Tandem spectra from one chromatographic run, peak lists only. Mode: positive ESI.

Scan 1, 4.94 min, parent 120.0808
51.2573(44)
72.3820(43)
93.0700(104)
103.0546(166)
120.0809(1000)

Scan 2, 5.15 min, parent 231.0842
112.1455(23)
149.0708(40)
180.1624(24)
190.0970(41)
231.0841(1000)

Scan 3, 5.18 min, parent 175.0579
107.1272(38)
128.1287(235)
129.1345(1000)
158.1129(44)
175.0578(488)

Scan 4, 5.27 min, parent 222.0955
93.9088(33)
132.0671(124)
147.0549(52)
147.0884(155)
148.0598(138)
148.0729(1000)
148.0931(549)
176.0906(44)
222.0950(276)

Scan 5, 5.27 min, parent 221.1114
147.0554(264)
147.0886(1000)
148.0726(31)
159.0888(42)
175.0844(37)
221.1112(275)

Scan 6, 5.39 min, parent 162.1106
131.0715(17)
132.0778(39)
133.0841(18)
134.0934(225)
135.0996(324)
144.0782(18)
145.0838(16)
162.1106(1000)

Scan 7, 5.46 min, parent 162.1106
131.0714(17)
132.0777(42)
133.0836(15)
134.0935(216)
135.0996(315)
144.0778(17)
145.0841(22)
162.1105(1000)

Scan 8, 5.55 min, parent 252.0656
71.9859(314)
100.9904(294)
120.0830(280)
136.0620(646)
146.9970(298)
165.0076(458)
188.0226(1000)

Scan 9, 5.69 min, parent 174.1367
127.1246(158)
128.1310(1000)
174.1359(118)

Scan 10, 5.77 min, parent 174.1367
101.1356(32)
127.1250(186)
128.1311(1000)
174.1369(111)

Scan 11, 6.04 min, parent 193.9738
58.0653(427)
135.0442(1000)

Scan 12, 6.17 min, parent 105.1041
58.0654(54)
59.0687(53)
60.0811(781)
61.0844(1000)

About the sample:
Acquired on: Q Exactive HF
Preparation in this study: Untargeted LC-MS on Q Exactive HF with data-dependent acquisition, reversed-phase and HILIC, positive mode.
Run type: pooled QC
Method: HILIC, positive mode, DDA
Title: Metabolomics Workbench ST001429 - GNPS MYC regulates ribosome biogenesis and mitochondrial gene expression programs through its interaction with Host Cell Factor-1
MassIVE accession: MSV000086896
